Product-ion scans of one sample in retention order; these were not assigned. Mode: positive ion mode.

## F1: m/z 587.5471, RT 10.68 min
89.061 10
135.118 17
153.130 18
165.085 10
174.122 14
179.096 10
183.225 9
193.153 9
214.191 12
215.149 10
221.148 10
247.046 9
253.984 12
255.160 10
284.292 10
285.227 10
295.201 10
309.188 9
318.085 10
334.883 11
363.351 12
372.178 10
377.268 16
403.281 18
407.280 13
424.947 11
425.365 10
485.393 13
507.897 9
530.457 10
584.321 14
584.423 10
585.345 11
585.470 48
585.936 11
587.546 100

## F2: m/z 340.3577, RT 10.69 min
81.071 8
87.909 7
91.054 7
97.063 12
102.094 16
126.130 12
133.089 8
146.061 11
149.128 9
159.069 7
164.159 11
175.067 8
183.173 9
186.188 8
188.064 11
191.934 11
201.208 10
214.211 12
245.140 8
270.283 7
279.073 7
282.775 5
284.318 9
296.314 12
301.690 7
312.321 7
338.342 14
340.357 100

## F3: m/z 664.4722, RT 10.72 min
111.120 12
115.086 16
130.160 14
137.134 12
157.117 23
171.136 14
188.146 16
199.778 13
234.112 12
243.149 12
244.129 14
278.142 13
282.277 13
311.176 14
311.291 12
337.214 15
381.211 13
389.251 14
439.196 24
440.222 27
465.282 13
468.198 13
471.339 14
492.335 27
495.264 20
496.266 20
513.669 14
521.552 13
523.471 18
551.330 27
552.347 30
553.346 18
554.358 15
661.489 23
662.475 20
664.472 100

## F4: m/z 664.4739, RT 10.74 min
58.986 10
87.045 21
124.087 9
130.155 9
145.090 10
200.122 12
216.145 15
234.155 10
242.285 10
255.135 9
255.160 9
278.137 14
282.312 9
334.208 9
396.131 10
440.225 12
440.261 9
492.338 12
493.314 17
495.268 13
507.363 10
508.349 9
515.455 11
545.348 9
551.325 51
552.348 25
604.105 10
604.569 10
605.449 9
608.405 11
633.451 9
647.437 11
661.089 9
661.482 16
662.456 27
664.471 100

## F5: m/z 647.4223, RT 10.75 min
110.060 15
117.090 11
141.095 12
147.120 13
187.057 10
199.130 11
234.109 13
264.280 12
283.253 11
283.327 11
287.191 14
296.325 13
307.105 10
324.290 11
379.250 13
394.302 12
400.078 13
400.905 11
418.264 11
481.367 11
496.656 13
535.302 45
537.299 13
563.381 16
577.401 14
585.926 16
587.548 15
591.359 49
592.369 23
593.365 19
593.432 13
617.418 13
644.557 11
645.418 19
645.488 42
647.423 100

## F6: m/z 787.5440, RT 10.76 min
87.046 12
101.072 6
117.094 6
138.149 7
163.108 6
171.067 6
173.142 6
175.134 6
177.784 6
184.070 11
186.129 7
207.105 8
213.014 6
256.155 6
261.161 6
360.242 6
361.220 6
372.099 6
384.729 6
415.241 6
429.274 6
430.233 6
518.678 7
531.311 6
532.890 7
563.466 6
593.422 9
606.555 6
696.124 6
719.489 6
727.518 12
729.540 6
784.195 9
785.519 20
785.589 11
787.541 100

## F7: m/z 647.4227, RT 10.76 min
71.950 18
117.067 18
175.136 19
186.123 17
198.074 18
199.127 30
203.136 17
247.167 19
251.149 18
255.157 17
273.186 16
292.219 16
311.113 20
347.254 31
365.236 20
371.164 17
423.242 24
435.195 19
479.245 20
481.258 33
535.293 53
536.297 23
537.302 18
541.340 18
548.370 19
560.509 24
588.368 17
591.360 55
592.366 35
593.362 19
607.380 17
644.385 17
645.439 26
645.485 35
645.540 32
647.421 100

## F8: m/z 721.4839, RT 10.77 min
93.090 20
115.078 18
137.102 15
139.149 19
146.090 15
149.106 18
185.110 16
187.046 17
193.084 15
221.082 27
235.129 24
237.072 15
247.101 15
253.100 15
255.157 17
260.163 16
267.083 23
272.159 17
285.095 37
297.119 16
341.176 18
387.240 14
391.217 16
434.275 18
438.281 15
470.322 16
553.423 18
619.415 18
621.406 14
679.472 15
683.676 14
718.508 19
718.546 24
718.802 15
719.468 100
721.481 90

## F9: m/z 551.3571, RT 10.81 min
111.114 17
127.148 18
141.163 18
165.054 18
177.112 37
179.115 21
181.088 22
185.110 19
188.098 25
215.120 16
260.167 21
298.306 19
298.348 16
327.326 16
341.345 16
342.338 15
344.969 21
365.237 21
371.096 17
390.396 23
415.983 16
418.367 22
462.111 15
465.313 20
487.313 16
505.324 16
509.349 25
519.829 18
536.518 16
543.526 17
544.908 17
548.330 19
548.437 17
548.710 17
549.322 29
551.356 100

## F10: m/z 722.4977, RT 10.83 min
139.074 20
165.090 20
175.078 20
186.126 45
194.119 30
211.101 20
221.078 20
242.285 21
247.204 23
251.137 21
261.165 24
267.091 47
268.090 30
283.069 22
283.267 26
285.101 40
315.177 22
319.217 20
377.186 20
392.295 21
398.220 30
456.534 21
521.403 25
582.889 22
584.373 20
609.361 20
661.470 32
662.483 29
685.437 24
719.403 64
719.472 100
720.002 28
720.400 37
720.471 58
720.552 24
722.489 73

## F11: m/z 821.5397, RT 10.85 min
108.084 14
123.044 18
130.161 16
156.097 15
175.078 13
177.112 16
186.124 15
200.128 14
201.122 14
206.143 16
215.170 14
233.921 15
255.122 14
260.151 13
283.117 17
285.127 13
323.106 13
324.119 13
336.147 13
343.056 13
371.242 17
433.274 13
443.267 15
555.006 15
645.427 14
647.388 20
664.561 14
760.516 19
761.520 22
817.565 22
817.626 15
818.563 32
818.612 17
819.519 52
819.627 16
821.548 100

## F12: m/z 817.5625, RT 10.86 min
99.091 14
117.093 18
131.069 15
151.872 14
171.881 13
183.206 12
184.073 20
185.861 13
187.131 16
226.959 18
227.136 13
261.166 14
283.123 24
284.118 13
291.714 15
300.171 13
325.131 12
336.161 12
361.131 13
363.151 14
400.198 13
412.270 12
423.269 17
445.277 13
701.528 12
713.723 13
756.549 33
758.680 12
759.502 12
814.274 12
814.540 100
815.035 71
815.534 73
815.638 19
816.041 67
817.564 99

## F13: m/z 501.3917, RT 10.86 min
95.088 9
133.094 11
143.086 11
144.084 12
191.035 9
227.127 8
241.108 8
247.212 11
260.167 8
288.178 9
299.283 9
327.226 8
329.128 8
359.335 12
387.073 9
388.245 8
391.226 10
398.244 9
399.224 10
408.207 10
414.299 9
415.226 9
433.361 9
445.331 11
446.314 11
455.406 9
457.276 18
457.389 9
458.269 9
458.419 10
460.336 10
498.411 11
498.477 12
499.256 9
499.370 8
501.389 100

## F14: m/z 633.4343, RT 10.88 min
97.085 9
130.158 8
133.088 8
141.052 9
158.962 10
165.095 8
199.167 8
202.848 8
210.117 9
212.235 10
227.133 9
241.077 12
251.129 8
257.991 8
261.037 8
273.154 11
278.267 8
283.260 10
307.220 9
317.245 9
320.297 11
374.258 8
383.175 10
421.275 12
437.214 9
458.393 9
461.324 20
521.305 43
521.413 15
522.308 24
523.330 9
625.646 8
631.404 21
631.457 29
631.537 12
633.436 100

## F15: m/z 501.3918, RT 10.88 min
143.088 24
162.049 25
183.063 34
184.889 24
189.091 24
215.129 31
219.172 24
220.212 25
230.112 27
233.131 30
246.091 20
259.161 23
329.254 33
330.124 29
356.210 31
371.165 20
388.235 25
391.163 22
399.235 51
437.226 22
445.331 26
455.321 33
457.283 47
458.280 37
459.270 24
461.843 22
484.417 22
491.478 25
498.275 29
498.428 21
498.470 30
499.276 27
499.340 21
499.402 24
499.509 22
501.397 100

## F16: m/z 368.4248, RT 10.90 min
66.910 2
85.031 3
95.092 3
98.919 3
107.084 2
109.099 2
139.043 2
151.147 3
177.840 3
183.184 2
184.173 3
186.191 3
234.146 2
243.004 3
246.827 3
254.151 3
255.144 3
257.838 2
261.184 2
269.274 2
314.877 3
316.194 2
324.325 18
325.329 8
336.369 2
341.099 2
352.143 3
352.389 2
366.138 2
366.282 2
366.358 3
366.398 3
368.424 100

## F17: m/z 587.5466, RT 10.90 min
123.121 8
139.149 6
165.057 5
165.090 5
169.101 5
175.149 6
176.142 7
179.075 7
181.049 5
181.068 5
208.065 6
223.079 5
247.199 10
276.149 5
291.231 9
300.318 6
305.119 7
311.293 5
315.187 5
347.199 5
351.222 5
356.149 5
409.284 8
429.281 7
447.435 5
455.253 5
459.324 6
464.375 6
468.311 5
477.215 5
505.342 9
529.386 5
564.411 6
569.476 9
585.487 13
587.548 100

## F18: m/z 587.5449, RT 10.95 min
79.055 12
95.085 8
98.033 8
127.036 8
130.169 10
151.071 9
157.107 11
212.240 8
241.219 9
247.207 13
262.799 9
285.187 11
289.246 9
297.201 8
321.229 9
322.139 8
322.203 8
331.206 10
351.292 8
387.036 8
405.444 9
415.399 8
438.281 9
467.304 8
478.396 8
485.387 8
503.452 8
505.333 12
528.366 8
553.418 9
572.315 8
584.718 9
585.391 8
585.484 12
585.568 8
587.545 100

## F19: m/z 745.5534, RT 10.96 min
87.044 16
101.059 17
115.080 20
117.092 18
132.103 16
133.086 21
157.118 18
179.125 18
186.126 23
200.130 16
203.124 27
206.139 16
213.113 16
215.146 34
234.112 18
241.068 21
249.105 18
303.215 17
318.744 16
365.196 18
411.282 16
417.277 17
447.813 17
467.287 17
487.320 27
516.326 19
559.129 20
568.365 17
633.433 33
634.440 19
635.441 21
640.550 17
685.465 24
743.501 20
743.561 19
745.559 100

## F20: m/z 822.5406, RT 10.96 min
115.078 24
117.096 13
159.197 13
186.126 15
201.146 14
236.093 13
237.111 18
247.167 12
257.253 14
263.086 15
265.141 12
275.181 13
279.163 12
283.117 25
284.118 13
295.155 14
371.160 13
375.296 14
417.289 12
438.286 17
443.767 13
470.339 12
487.812 14
509.359 19
621.321 12
650.439 14
699.458 17
759.525 19
761.513 29
762.531 16
764.455 16
818.571 20
819.515 35
820.544 62
820.630 26
822.543 100

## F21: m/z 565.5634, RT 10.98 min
81.071 21
87.044 17
121.065 28
133.105 19
141.132 17
147.132 18
162.051 16
209.158 23
242.173 18
250.170 16
272.169 16
280.266 19
281.294 21
282.281 72
284.281 16
298.948 20
299.313 37
310.309 100
311.305 21
312.363 16
327.334 19
328.346 29
330.954 19
339.294 17
367.146 17
445.271 18
478.118 17
484.378 18
503.385 16
517.311 21
521.592 17
554.381 20
562.316 26
562.435 16
563.370 38
563.434 30

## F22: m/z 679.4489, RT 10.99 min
99.081 10
172.113 10
177.112 14
200.119 14
205.110 10
244.176 10
260.164 12
283.253 12
313.173 14
323.965 11
336.226 10
409.212 12
437.190 21
439.206 11
484.783 10
493.252 19
495.261 30
507.329 12
549.312 100
550.316 31
551.322 30
552.334 13
554.385 14
556.401 10
563.938 10
605.374 82
606.370 28
607.380 30
608.372 11
632.407 11
661.439 45
662.438 31
662.502 10
677.409 30
677.465 23
679.450 24

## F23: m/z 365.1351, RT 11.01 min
90.979 51
111.081 91
123.123 68
131.085 68
133.084 73
133.109 40
161.018 59
166.067 56
170.157 57
183.179 62
184.167 51
185.148 28
193.128 57
197.132 68
224.090 49
240.090 45
252.064 50
290.075 57
320.304 56
327.268 41
342.083 30
349.317 49
350.328 100
365.138 37

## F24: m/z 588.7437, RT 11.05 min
82.948 37
87.124 39
89.059 50
101.096 43
107.965 38
116.082 37
117.091 74
131.071 37
133.086 61
157.142 46
175.136 36
176.129 36
186.123 48
199.164 37
233.176 100
263.231 36
269.144 40
291.219 97
338.680 36
397.652 51
409.754 38
448.281 36
482.960 37
496.327 44
497.316 40
505.322 38
573.402 38
574.420 39
585.330 36
586.498 41

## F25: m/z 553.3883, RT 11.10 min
123.119 10
133.089 12
152.112 13
163.076 12
169.984 10
175.136 13
199.091 9
212.841 10
229.154 9
240.143 10
255.122 9
261.168 9
263.200 13
269.043 12
270.241 10
283.264 9
313.176 19
313.285 10
314.185 18
319.291 14
331.226 10
333.204 11
336.252 12
341.195 9
356.184 12
369.921 12
375.224 20
415.299 9
480.391 11
489.000 9
496.497 12
518.484 13
550.628 100
551.356 85
551.634 42

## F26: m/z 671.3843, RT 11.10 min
87.044 11
109.106 13
151.099 11
176.148 12
176.977 11
183.214 10
203.154 11
215.832 10
239.054 13
260.175 10
266.964 10
268.255 10
273.167 10
285.023 14
337.277 13
359.210 11
367.276 11
393.265 17
446.415 11
475.793 10
481.381 10
521.871 10
535.064 10
542.368 10
549.228 11
556.313 10
588.437 10
613.504 10
643.499 9
646.422 13
668.435 11
668.547 11
669.434 29
669.501 11
669.546 15
671.384 100

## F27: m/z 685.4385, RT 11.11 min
129.119 10
175.132 10
179.126 11
180.109 11
181.228 13
186.115 12
203.129 9
205.113 9
215.138 11
223.067 10
233.180 12
235.166 11
265.109 11
279.177 9
285.006 17
286.014 10
297.073 9
301.201 11
311.318 11
313.204 10
315.205 11
323.944 10
331.219 11
348.089 9
355.072 31
356.071 12
367.280 14
371.192 10
392.280 11
559.525 11
610.990 9
613.317 9
641.644 10
679.443 9
683.429 75
685.436 100

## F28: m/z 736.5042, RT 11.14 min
139.067 15
142.938 16
145.101 15
157.100 16
165.093 24
167.106 15
193.088 26
201.146 17
204.155 16
221.083 18
237.077 26
239.091 76
257.104 29
258.105 23
261.075 15
261.164 16
265.108 18
269.243 16
279.090 20
283.266 15
289.196 17
297.095 26
301.711 16
319.188 16
369.236 15
521.325 18
622.368 15
646.658 17
647.420 48
648.434 15
675.496 28
733.480 67
733.548 21
734.484 57
734.659 22
736.502 100

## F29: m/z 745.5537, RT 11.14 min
101.078 22
116.097 31
145.087 26
157.102 25
167.134 22
186.120 34
224.096 22
233.169 23
258.173 22
270.097 24
302.710 23
308.245 23
312.258 22
321.201 24
399.239 22
487.312 29
493.343 22
496.314 21
496.452 25
505.757 25
515.414 21
531.235 22
539.856 21
613.012 22
630.473 28
631.411 22
632.389 23
633.434 34
634.457 22
641.910 26
643.119 24
664.487 25
728.996 23
742.528 27
743.565 24
745.554 100

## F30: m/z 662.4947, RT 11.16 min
87.046 5
95.087 6
97.100 5
101.067 7
157.122 6
161.101 6
169.054 7
189.121 5
214.150 6
224.051 5
255.131 7
259.170 6
260.092 6
267.239 7
282.343 6
283.313 5
285.989 5
295.185 7
331.200 6
381.747 7
403.780 5
420.300 6
495.261 7
496.207 7
503.272 6
503.309 6
526.384 6
537.788 6
550.369 12
550.442 6
551.372 8
612.414 5
627.969 6
659.503 6
659.554 8
662.494 100

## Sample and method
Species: Pseudomonas aeruginosa
Mass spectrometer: maXis
Sample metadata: medium: Todd Hewitt agar
Project: ref Bacteria Proteobacteria Gammaproteobacteria Pseudomonadales Pseudomonadaceae Pseudomonas aeruginosa VVP03
Keywords: Reference, Bacteria
Repository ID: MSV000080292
